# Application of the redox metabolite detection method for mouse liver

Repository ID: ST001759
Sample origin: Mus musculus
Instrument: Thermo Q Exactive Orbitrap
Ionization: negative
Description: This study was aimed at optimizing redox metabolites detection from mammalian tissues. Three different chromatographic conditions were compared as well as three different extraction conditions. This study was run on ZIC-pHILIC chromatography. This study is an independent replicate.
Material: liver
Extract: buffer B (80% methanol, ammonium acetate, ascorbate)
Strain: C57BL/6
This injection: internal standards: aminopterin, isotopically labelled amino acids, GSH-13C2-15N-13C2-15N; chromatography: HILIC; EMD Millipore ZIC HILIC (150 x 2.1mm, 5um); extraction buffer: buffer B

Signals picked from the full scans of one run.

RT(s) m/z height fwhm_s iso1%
535 124.015 7.6e4 6 -
535 445.083 7.0e4 13 -
535 306.067 5.4e4 8 -
535 315.023 4.8e4 12 -
535 187.098 4.7e4 60 -
535 413.135 4.0e4 9 -
535 100.040 3.7e4 16 -
535 159.066 3.4e4 6 -
535 127.040 3.2e4 7 -
535 377.043 3.1e4 9 -
535 196.944 3.1e4 6 -
535 280.236 2.7e4 7 -
535 416.947 2.6e4 10 -
535 436.113 2.6e4 4 -
535 491.124 2.5e4 10 -
535 695.101 2.4e4 6 -
535 353.008 2.1e4 7 -
535 259.105 2.0e4 3 -
535 466.989 1.9e4 4 -
535 327.058 1.8e4 4 -
536 548.101 4.5e4 8 -
536 175.016 1.2e5 10 -
536 315.093 9.0e4 9 -
536 277.038 8.4e4 7 -
536 306.985 7.2e4 7 -
536 167.021 7.2e4 6 -
536 555.156 7.0e4 11 34
536 166.018 6.2e4 10 -
536 200.020 5.8e4 6 -
536 106.981 5.6e4 7 -
536 139.999 5.3e4 10 -
536 319.100 5.1e4 11 -
536 257.981 4.9e4 11 -
536 226.997 4.9e4 13 -
536 280.056 4.4e4 6 -
536 137.987 4.4e4 13 -
536 254.015 4.3e4 9 -
536 273.007 4.0e4 10 -
536 116.072 3.9e4 49 -
536 279.039 3.4e4 4 -
536 318.004 2.9e4 4 -
536 311.062 2.8e4 3 -
536 105.936 2.5e4 7 -
536 245.043 2.5e4 6 -
536 246.098 2.5e4 4 -
536 269.078 2.3e4 4 -
536 384.012 2.3e4 3 -
536 357.050 2.2e4 6 -
536 223.077 2.1e4 6 -
536 245.030 2.0e4 4 -
536 515.034 1.9e4 4 -
536 268.103 1.9e4 6 -
536 282.026 1.8e4 4 -
538 124.000 1.3e5 15 -
538 382.049 1.3e5 9 -
538 492.121 1.2e5 9 20
538 242.080 9.4e4 13 -
538 103.999 8.1e4 18 -
538 381.543 7.4e4 10 -
538 253.002 7.0e4 13 -
538 231.099 6.2e4 9 -
538 316.035 6.2e4 20 -
538 503.143 6.2e4 6 -
538 202.072 6.1e4 15 -
538 123.970 6.1e4 9 -
538 234.697 5.9e4 4 -
538 96.969 4.9e4 9 -
538 78.958 4.6e4 18 -
538 371.067 4.1e4 4 -
538 183.103 3.9e4 15 -
538 144.038 3.7e4 24 -
538 172.010 3.2e4 12 -
538 369.042 3.1e4 9 -
538 308.042 3.0e4 9 -
538 265.164 2.9e4 4 -
538 310.997 2.7e4 12 -
538 297.973 2.5e4 10 -
538 441.052 2.5e4 9 -
538 564.998 2.4e4 7 -
538 318.077 2.4e4 7 -
538 287.512 2.2e4 7 -
538 457.994 2.2e4 4 -
538 365.008 2.1e4 7 -
538 535.108 2.0e4 4 -
538 375.078 1.9e4 10 -
539 328.117 5.6e4 15 -
539 640.051 3.6e4 10 -
539 338.078 2.3e4 4 -
539 124.015 1.5e5 7 -
539 96.977 9.9e4 16 -
539 228.081 8.4e4 18 -
539 286.978 7.0e4 12 -
539 278.057 7.0e4 4 -
539 127.006 6.6e4 9 -
539 339.075 6.6e4 6 -
539 325.084 6.0e4 6 -
539 123.996 5.4e4 21 -
539 99.045 5.2e4 78 -
539 162.049 5.1e4 25 -
539 436.160 4.5e4 9 -
539 318.052 4.4e4 6 -
539 292.036 3.8e4 4 -
539 322.022 3.7e4 16 -
539 96.985 3.7e4 6 -
539 91.040 3.4e4 7 -
539 316.116 3.3e4 15 -
539 397.080 2.8e4 6 -
539 364.991 2.4e4 6 -
539 403.556 2.4e4 9 -
539 199.098 2.1e4 7 -
539 527.122 2.1e4 10 -
539 425.036 2.1e4 7 -
539 276.041 1.9e4 11 -
540 371.084 1.3e5 12 17
540 534.105 9.3e4 10 -
540 218.067 5.5e4 16 -
540 124.020 5.5e4 18 -
540 378.073 5.4e4 16 -
540 93.001 3.2e4 6 -
540 367.053 3.0e4 10 -
540 634.035 3.0e4 4 -
540 631.143 3.0e4 9 -
540 554.159 2.9e4 12 -
540 255.364 2.8e4 9 -
540 349.064 2.7e4 10 -
540 575.145 2.6e4 6 -
540 297.244 2.3e4 13 -
540 223.134 2.3e4 9 -
542 618.070 9.0e4 13 30
542 353.097 8.5e4 15 -
542 80.965 1.4e5 445 -
542 526.119 1.1e5 9 -
542 188.009 1.1e5 15 -
542 424.034 1.1e5 10 -
542 358.047 1.0e5 10 -
542 106.981 9.7e4 9 -
542 596.086 9.7e4 10 17
542 302.035 7.8e4 12 -
542 193.035 7.5e4 22 -
542 743.085 7.4e4 9 -
542 145.123 3.9e4 7 -
542 173.082 3.8e4 24 -
542 533.108 3.3e4 7 -
542 179.989 3.2e4 7 -
542 603.159 3.0e4 14 -
542 257.099 3.0e4 3 -
542 251.025 2.8e4 10 -
542 528.106 2.7e4 4 -
542 327.181 2.4e4 4 -
542 551.123 2.3e4 9 -
543 138.020 1.2e5 657 -
543 211.001 1.1e5 16 -
543 70.030 5.4e4 18 -
543 96.969 5.2e4 6 -
543 971.135 4.4e4 7 -
543 868.102 3.8e4 13 -
543 506.125 3.8e4 7 -
543 381.085 3.6e4 9 -
543 226.049 3.4e4 6 -
543 242.221 3.3e4 6 -
543 128.007 2.9e4 15 -
543 81.953 2.7e4 7 -
543 86.516 2.6e4 9 -
543 234.992 2.3e4 6 -
543 236.174 2.3e4 6 -
543 549.047 2.3e4 4 -
543 250.152 1.9e4 10 -
543 271.013 1.8e4 6 -
545 279.053 8.7e4 3 -
545 301.043 1.2e5 16 29
545 98.025 9.1e4 45 -
545 78.959 7.6e4 10 -
545 254.221 4.6e4 16 -
545 473.077 4.5e4 6 -
545 169.124 4.3e4 136 -
545 346.028 4.2e4 9 -
545 380.073 3.2e4 16 -
545 221.182 2.7e4 7 -
545 265.163 2.5e4 4 -
545 373.058 2.2e4 3 -
545 554.159 2.0e4 3 -
545 695.128 2.0e4 4 -
545 295.061 1.9e4 4 -
546 721.103 1.4e5 13 -
546 311.019 1.2e5 13 -
546 142.015 1.2e5 16 -
546 374.054 8.1e4 15 -
546 135.045 7.1e4 97 -
546 250.026 7.0e4 15 -
546 141.007 4.8e4 16 -
546 92.022 4.6e4 96 -
546 396.019 4.6e4 18 -
546 141.019 4.5e4 13 -
546 523.029 3.6e4 13 -
546 459.326 2.7e4 4 -
546 373.017 2.4e4 4 -
546 250.020 2.1e4 3 -
546 376.033 1.9e4 8 -
548 533.068 9.0e4 11 -
548 896.082 6.4e4 9 -
